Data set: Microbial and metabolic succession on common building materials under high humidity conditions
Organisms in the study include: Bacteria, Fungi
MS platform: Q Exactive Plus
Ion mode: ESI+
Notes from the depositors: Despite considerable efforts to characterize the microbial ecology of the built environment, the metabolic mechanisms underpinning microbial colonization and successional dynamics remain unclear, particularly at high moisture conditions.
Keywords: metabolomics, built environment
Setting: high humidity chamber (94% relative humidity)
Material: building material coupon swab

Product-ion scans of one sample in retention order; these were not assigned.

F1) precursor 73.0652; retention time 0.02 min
strong (>30%): 73.065
medium (5-30%): 55.055 56.966 57.453 63.990 67.520

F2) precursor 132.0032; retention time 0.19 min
strong (>30%): 72.938 113.964
medium (5-30%): 73.065 90.948
weak (<5%): 60.045 86.060

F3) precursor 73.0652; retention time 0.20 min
strong (>30%): 73.065
medium (5-30%): 52.141 55.055 56.050 58.852 61.234 68.864

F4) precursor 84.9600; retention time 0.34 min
strong (>30%): 56.965
medium (5-30%): 57.070 67.017 67.055 84.960

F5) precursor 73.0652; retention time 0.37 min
strong (>30%): 73.065
medium (5-30%): 51.625 52.489 54.024 55.055 56.050

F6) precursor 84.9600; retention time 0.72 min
strong (>30%): 56.965 84.960
medium (5-30%): 67.017 72.072

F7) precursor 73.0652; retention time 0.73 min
strong (>30%): 73.065
medium (5-30%): 50.430 55.055 55.811 56.050

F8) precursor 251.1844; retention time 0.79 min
strong (>30%): 149.023
medium (5-30%): 59.050 98.984 120.057 162.099 177.054 204.933 214.917 232.928
weak (<5%): 72.920 80.072 95.086 101.060 105.034 150.027 152.047 186.923

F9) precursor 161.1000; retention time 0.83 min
strong (>30%): 84.960
medium (5-30%): 87.044 102.970 113.963 114.966 117.980 125.986 133.064
weak (<5%): 72.938 98.962 99.969 101.060 105.070 116.972 117.070

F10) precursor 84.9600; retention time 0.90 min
strong (>30%): 56.965 84.960
medium (5-30%): 65.039 67.017 67.055

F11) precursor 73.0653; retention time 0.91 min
strong (>30%): 73.065
medium (5-30%): 53.415 55.055

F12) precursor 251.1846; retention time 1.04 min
strong (>30%): 149.023 186.922 204.931 214.917 232.927
medium (5-30%): 59.050 84.960 120.057 158.928 176.933 194.943 222.941
weak (<5%): 98.984 105.034 163.074 177.055 205.075 210.951 215.921 233.068 233.927

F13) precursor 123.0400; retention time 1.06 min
strong (>30%): 86.993 105.003
medium (5-30%): 56.965 68.983 70.013 79.018 87.994 88.023 100.025 106.004
weak (<5%): 69.983 81.070 82.014

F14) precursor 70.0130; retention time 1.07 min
strong (>30%): 56.965 58.998 59.522 60.521
medium (5-30%): 50.516 51.498 53.413 59.387 60.743 60.996 66.861

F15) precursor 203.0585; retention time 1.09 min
strong (>30%): 84.960 175.081
medium (5-30%): 56.965 85.014 98.976 103.024 116.986 117.980 129.040 131.055 133.017 145.017 147.050 161.012 163.027 175.045 176.083 179.021 193.092
weak (<5%): 133.049 143.996 185.029

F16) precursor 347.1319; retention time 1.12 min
strong (>30%): 214.917 232.928
medium (5-30%): 84.960 186.922 204.933 216.950 250.938 251.023 269.033 307.048
weak (<5%): 115.103 158.927 198.939 207.034 214.897 225.044 232.963 233.013 234.961 235.009 253.019 325.059

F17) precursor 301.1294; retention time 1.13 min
strong (>30%): 84.960 198.890 214.917 214.972 216.901 216.950 218.910 232.928 236.921
medium (5-30%): 145.018 163.028 186.923 188.955 190.914 197.892 204.932 215.095 232.020 232.982 233.106 234.961 260.891

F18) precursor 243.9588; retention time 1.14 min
strong (>30%): 202.970 219.984 220.981
medium (5-30%): 84.960 141.048 175.064 179.001 193.075 197.012 200.121 201.974 203.059 203.077 218.983 221.069 221.982
weak (<5%): 98.975 191.990 192.986 198.098 203.972 221.931

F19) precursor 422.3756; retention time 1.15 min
strong (>30%): 214.917 232.927
medium (5-30%): 186.922 216.951 250.937
weak (<5%): 84.960 147.825 158.927 173.101 204.933 215.921 217.952 218.911 228.933 234.961 236.007 236.920 309.076 344.874 362.886

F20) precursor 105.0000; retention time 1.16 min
strong (>30%): 68.983 86.993 105.003
medium (5-30%): 56.965 60.081 87.994
weak (<5%): 69.983 84.960

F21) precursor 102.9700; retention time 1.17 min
strong (>30%): 56.965 84.960
medium (5-30%): 60.081
weak (<5%): 79.018 102.971

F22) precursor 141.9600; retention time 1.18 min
strong (>30%): 82.014 84.960 100.024
medium (5-30%): 56.965 83.015 84.012 88.953 101.025 102.022 104.107 113.964 118.035 125.986 128.019
weak (<5%): 79.018 86.956 86.993 101.009 110.009 119.019 119.054

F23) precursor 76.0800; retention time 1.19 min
strong (>30%): 56.965 58.066 59.074 76.076
weak (<5%): 58.505 67.510

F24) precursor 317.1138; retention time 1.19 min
strong (>30%): 84.960 186.922 214.917 232.927
medium (5-30%): 198.939 204.933 216.951 228.934 228.987 230.948 234.960 247.064 247.123 248.901 248.957 250.939 256.895 266.912
weak (<5%): 63.918 239.091 276.951 292.985

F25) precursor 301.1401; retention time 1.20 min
strong (>30%): 84.960 214.917 216.900 218.910 232.927 236.922 301.140
medium (5-30%): 158.927 186.924 190.916 198.889 204.933 214.971 215.095 215.903 216.951 233.106 234.911 234.961 250.939 254.931 260.889

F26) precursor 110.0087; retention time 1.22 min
strong (>30%): 56.965
medium (5-30%): 70.013 79.018 88.023
weak (<5%): 68.982 69.070 77.086 81.015

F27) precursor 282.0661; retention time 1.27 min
strong (>30%): 194.998 208.030
medium (5-30%): 84.960 216.951 217.952 218.948 223.054 234.961 282.066
weak (<5%): 79.992 84.044 89.055 110.009 133.115 133.146 151.029 183.775 191.023 204.112 235.961 236.959 240.918

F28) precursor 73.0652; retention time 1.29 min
strong (>30%): 56.965
medium (5-30%): 58.066 73.065
weak (<5%): 50.327 55.055 56.050

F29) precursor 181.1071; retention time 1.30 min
strong (>30%): 112.967 140.961
medium (5-30%): 55.946 56.965 84.960 89.060 96.972 98.975 99.935 105.034 111.968 116.986 117.946 135.945 139.963 145.017 158.972 163.027 163.939 164.107 181.107
weak (<5%): 162.091

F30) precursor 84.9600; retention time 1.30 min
strong (>30%): 56.965 69.034 84.960

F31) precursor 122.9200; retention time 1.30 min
strong (>30%): 68.983 86.993 105.003
medium (5-30%): 56.965 79.018 87.994 88.023
weak (<5%): 70.013 82.014 86.956 100.024 106.004

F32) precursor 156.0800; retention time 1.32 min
strong (>30%): 110.071
medium (5-30%): 56.965 95.061 156.076
weak (<5%): 83.061 84.960 97.991 111.055 111.074

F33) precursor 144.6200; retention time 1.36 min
strong (>30%): 84.960
medium (5-30%): 102.970 110.009 128.019
weak (<5%): 58.066 82.014 86.097 86.993 87.044 122.117

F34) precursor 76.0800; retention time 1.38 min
strong (>30%): 58.066 59.074 76.076
weak (<5%): 56.965

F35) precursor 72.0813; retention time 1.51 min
strong (>30%): 55.055 72.081
medium (5-30%): 55.019 56.050 57.058
weak (<5%): 54.404 64.005

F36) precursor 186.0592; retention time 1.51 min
strong (>30%): 104.107 105.110 186.058
weak (<5%): 69.034 86.097 87.100 106.112 127.032

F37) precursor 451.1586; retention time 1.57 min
strong (>30%): 136.061 184.063
medium (5-30%): 104.107 268.104
weak (<5%): 185.067

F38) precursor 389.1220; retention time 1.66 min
strong (>30%): 205.068 206.046 389.121
medium (5-30%): 85.029 145.008 146.972 159.023 171.023 189.033 206.072 207.044 207.069 225.054 249.055 255.016 267.039 267.066 281.081 371.111
weak (<5%): 121.008 132.958 184.064

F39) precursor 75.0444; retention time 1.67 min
strong (>30%): 58.066 59.074
medium (5-30%): 57.034
weak (<5%): 75.045

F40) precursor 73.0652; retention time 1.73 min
strong (>30%): 73.065
medium (5-30%): 51.317 51.631 56.050 57.940 64.120 68.262

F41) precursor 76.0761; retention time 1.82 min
strong (>30%): 58.066 59.074 76.076

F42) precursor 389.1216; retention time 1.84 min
strong (>30%): 205.068 206.046 206.071 207.044 225.054 255.015 389.123
medium (5-30%): 85.029 132.958 145.007 159.023 171.023 189.033 207.072 221.034 225.006 239.044 249.055 267.038 267.065 281.079 371.110

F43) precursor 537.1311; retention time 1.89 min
strong (>30%): 221.032 239.043 337.043 355.052
medium (5-30%): 149.045 257.053 281.051 293.054 299.060 319.033
weak (<5%): 85.029 91.058 104.107 141.858 148.815 167.056 223.063 265.032 300.060 408.910 428.225 493.532

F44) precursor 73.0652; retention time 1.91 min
strong (>30%): 73.065
medium (5-30%): 55.055 56.050

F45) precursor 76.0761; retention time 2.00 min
strong (>30%): 58.066 59.074 76.076

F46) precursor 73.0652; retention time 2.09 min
strong (>30%): 55.055 73.065
medium (5-30%): 50.473 51.843 63.173 71.025

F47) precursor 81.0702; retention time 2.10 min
strong (>30%): 79.055 81.070
medium (5-30%): 56.076 68.903

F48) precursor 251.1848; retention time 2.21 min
strong (>30%): 59.050 149.023
medium (5-30%): 98.985 120.057 135.023
weak (<5%): 57.034 68.099 68.896 69.034 79.921 99.044 101.060 117.055 177.056 197.039 224.090

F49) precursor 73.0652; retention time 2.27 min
strong (>30%): 73.065
medium (5-30%): 52.539 55.055 56.050 61.100

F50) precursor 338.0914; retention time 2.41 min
strong (>30%): 98.984
medium (5-30%): 69.034 164.984 173.021 244.950
weak (<5%): 135.828 228.929

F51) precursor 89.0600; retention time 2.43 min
strong (>30%): 72.045
medium (5-30%): 56.965 61.029 72.081 89.060

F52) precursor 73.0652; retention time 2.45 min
strong (>30%): 55.055 73.065
medium (5-30%): 50.442 52.348 55.428 56.050 57.034

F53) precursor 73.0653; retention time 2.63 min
strong (>30%): 73.065
medium (5-30%): 53.418 54.603 55.055 56.050 56.965 68.835

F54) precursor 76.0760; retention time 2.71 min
strong (>30%): 56.965 58.066 59.074
medium (5-30%): 65.768 66.019 76.076
weak (<5%): 55.140 60.675

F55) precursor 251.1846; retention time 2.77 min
strong (>30%): 149.023
medium (5-30%): 59.050 98.985 120.057
weak (<5%): 81.071 101.060 109.102 145.952 150.026 162.099 163.075 168.123 233.191

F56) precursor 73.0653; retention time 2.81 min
strong (>30%): 55.055 73.065
medium (5-30%): 53.419 56.050 61.461 64.628

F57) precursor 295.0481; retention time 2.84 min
strong (>30%): 157.049
medium (5-30%): 115.039 129.018 133.050 158.053 203.022
weak (<5%): 72.081 105.018 131.001 139.002 185.012 226.940

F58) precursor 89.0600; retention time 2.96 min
strong (>30%): 72.045
medium (5-30%): 56.965 61.029 72.081 89.060

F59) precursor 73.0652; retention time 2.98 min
strong (>30%): 73.065
medium (5-30%): 55.055 55.748 56.050 67.082

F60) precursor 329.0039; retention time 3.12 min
strong (>30%): 91.055 98.984
medium (5-30%): 149.023
weak (<5%): 67.000 111.994 114.092 123.040 148.812 158.196 167.106 276.768 302.715
